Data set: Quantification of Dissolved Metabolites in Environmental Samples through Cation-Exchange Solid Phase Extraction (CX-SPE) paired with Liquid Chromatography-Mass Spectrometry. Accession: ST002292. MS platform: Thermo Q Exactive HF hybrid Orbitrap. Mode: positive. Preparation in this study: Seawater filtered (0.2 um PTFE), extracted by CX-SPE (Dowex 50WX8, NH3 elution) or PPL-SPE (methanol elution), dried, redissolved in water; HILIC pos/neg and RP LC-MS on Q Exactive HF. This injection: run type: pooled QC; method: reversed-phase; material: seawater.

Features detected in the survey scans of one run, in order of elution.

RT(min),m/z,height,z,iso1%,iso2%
14.15,181.014,1.1e5,-,-,-
14.16,564.430,1.0e5,1,32,-
14.16,188.563,1.9e5,-,-,-
14.17,91.030,1.4e5,-,-,-
14.21,181.014,1.0e5,-,-,-
14.25,181.015,1.2e5,-,-,-
14.26,519.140,9.8e4,1,28,-
14.27,132.531,1.8e5,-,-,-
14.27,188.564,1.5e5,-,-,-
14.28,382.441,6.3e4,-,-,-
14.32,91.030,1.3e5,-,-,-
14.38,94.546,8.9e4,-,-,-
14.38,698.500,7.1e4,1,39,-
14.41,214.943,1.7e5,-,-,-
14.42,559.518,2.3e5,1,37,-
14.42,582.594,1.8e5,1,40,-
14.44,181.015,1.2e5,-,-,-
14.44,111.021,5.5e5,-,-,-
14.45,91.030,1.4e5,-,-,-
14.49,95.050,9.3e4,-,-,-
14.50,91.030,1.3e5,-,-,-
14.52,850.252,1.2e5,1,68,55
14.53,131.534,4.2e5,-,-,-
14.53,105.045,1.0e5,-,-,-
14.54,181.014,1.1e5,-,-,-
14.59,181.015,1.1e5,-,-,-
14.60,318.210,2.8e5,-,-,-
14.61,91.030,1.4e5,-,-,-
14.61,338.724,7.1e4,2,41,-
14.62,614.518,4.0e5,1,39,8
14.62,139.988,1.8e5,-,-,-
14.62,553.369,9.5e4,1,43,-
14.62,318.712,9.3e4,-,-,-
14.71,91.030,1.3e5,-,-,-
14.74,91.030,1.4e5,-,-,-
14.74,181.015,1.0e5,-,-,-
14.77,610.625,1.4e5,1,43,-
14.77,587.549,2.0e5,1,37,-
14.83,181.015,1.1e5,-,-,-
14.84,95.050,7.4e4,-,-,-
14.84,91.030,1.2e5,-,-,-
14.87,412.744,6.7e4,2,47,-
14.87,762.559,2.2e5,1,58,19
14.88,685.436,1.4e5,1,44,-
14.88,216.940,1.1e5,-,-,-
14.92,91.030,1.2e5,-,-,-
14.95,181.015,1.2e5,-,-,-
15.00,188.564,9.0e4,-,-,-
15.01,91.030,1.3e5,-,-,-
15.06,91.030,1.3e5,-,-,-
15.10,593.599,1.8e5,1,41,-
15.10,110.522,1.2e5,-,-,-
15.12,684.204,4.1e5,1,52,38
15.12,91.030,1.4e5,-,-,-
15.16,679.432,1.4e5,1,45,-
15.20,233.872,1.1e5,-,-,-
15.23,207.018,6.2e4,-,-,-
15.28,231.875,1.2e5,-,-,-
15.28,91.030,1.1e5,-,-,-
15.29,647.460,4.1e5,1,47,13
15.31,110.522,1.0e5,-,-,-
15.33,110.060,1.3e5,-,-,-
15.35,91.030,1.1e5,-,-,-
15.36,316.155,7.0e4,-,-,-
15.36,291.831,6.4e4,-,-,-
15.37,110.522,1.1e5,-,-,-
15.39,110.522,9.6e4,-,-,-
15.42,110.522,1.0e5,-,-,-
15.42,199.988,7.0e4,-,-,-
15.44,209.108,1.6e5,-,-,-
15.50,758.223,2.2e5,1,69,45
15.53,110.522,8.2e4,-,-,-
15.54,447.347,1.0e5,-,-,-
15.55,91.030,1.0e5,-,-,-
15.61,110.522,9.5e4,-,-,-
15.62,210.113,1.1e5,-,-,-
15.63,107.050,4.2e5,-,-,-
15.67,264.160,1.2e5,-,-,-
15.69,110.522,6.6e4,-,-,-
15.72,206.154,2.6e5,-,-,-
15.73,568.567,2.4e5,1,42,9
15.73,110.522,8.4e4,-,-,-
15.76,91.030,1.1e5,-,-,-
15.85,832.242,1.4e5,1,77,54
15.87,152.107,2.3e5,-,-,-
15.94,358.980,6.3e4,-,-,-
16.22,155.154,2.8e5,-,-,-
16.24,132.048,1.3e5,-,-,-
16.25,104.107,1.5e5,-,-,-
16.27,596.599,6.7e4,1,40,-
16.33,210.205,6.4e4,-,-,-
16.46,181.012,6.8e4,-,-,-
16.50,203.121,6.9e4,-,-,-
16.65,132.102,2.2e5,1,7,-
16.68,146.118,7.7e4,-,-,-
16.72,233.201,9.6e4,-,-,-
16.75,223.989,2.1e5,-,-,-
16.77,415.212,9.7e4,-,-,-
16.77,284.041,8.9e4,-,-,-
16.77,824.771,8.4e4,1,57,18
16.95,97.084,8.4e4,-,-,-
16.96,260.150,3.2e5,-,-,-
16.98,852.802,7.9e4,1,61,19
17.00,162.907,9.7e4,-,-,-
17.08,229.068,2.2e5,-,-,-
17.09,187.127,2.6e5,-,-,-
17.11,172.153,1.1e5,-,-,-
17.25,460.270,9.0e4,1,31,-
17.35,233.111,8.6e4,-,-,-
17.37,214.180,9.8e4,-,-,-
17.47,250.178,1.3e5,-,-,-
17.51,210.113,6.4e4,-,-,-
17.60,283.135,6.9e4,-,-,-
17.62,210.113,6.1e4,-,-,-
17.76,228.084,1.6e5,-,-,-
17.76,397.090,8.7e4,-,-,-
17.81,450.140,7.0e4,1,24,-
17.89,94.066,4.3e5,1,6,-
17.89,144.982,5.8e5,-,-,-
17.89,282.131,5.1e5,-,-,-
17.89,395.241,8.3e4,1,21,-
17.89,455.095,6.4e4,-,-,-
17.90,122.097,3.7e5,-,-,-
17.91,136.022,2.9e5,-,-,-
17.91,392.134,7.0e4,-,-,-
17.91,382.057,1.6e5,-,-,-
17.91,200.147,1.3e5,-,-,-
17.91,432.260,6.9e4,-,-,-
17.92,108.081,2.0e5,-,-,-
17.97,123.092,5.2e5,-,-,-
17.97,164.118,5.2e5,-,-,-
17.97,137.107,4.5e5,-,-,-
17.97,98.097,3.3e5,-,-,-
17.97,195.124,2.8e5,-,-,-
17.97,101.108,2.7e5,-,-,-
17.97,247.167,2.6e5,-,-,-
17.97,224.114,2.3e5,-,-,-
17.97,207.124,2.2e5,-,-,-
17.97,166.109,2.0e5,-,-,-
17.97,232.156,1.8e5,-,-,-
17.97,258.147,1.8e5,-,-,-
17.97,230.140,1.4e5,-,-,-
17.97,176.118,1.4e5,-,-,-
17.97,275.198,1.1e5,-,-,-
17.97,244.131,1.0e5,-,-,-
17.97,128.107,8.3e4,-,-,-
17.97,160.074,4.1e5,-,-,-
17.97,182.165,2.2e5,-,-,-
17.97,106.053,1.8e5,-,-,-
17.98,133.061,1.4e5,-,-,-
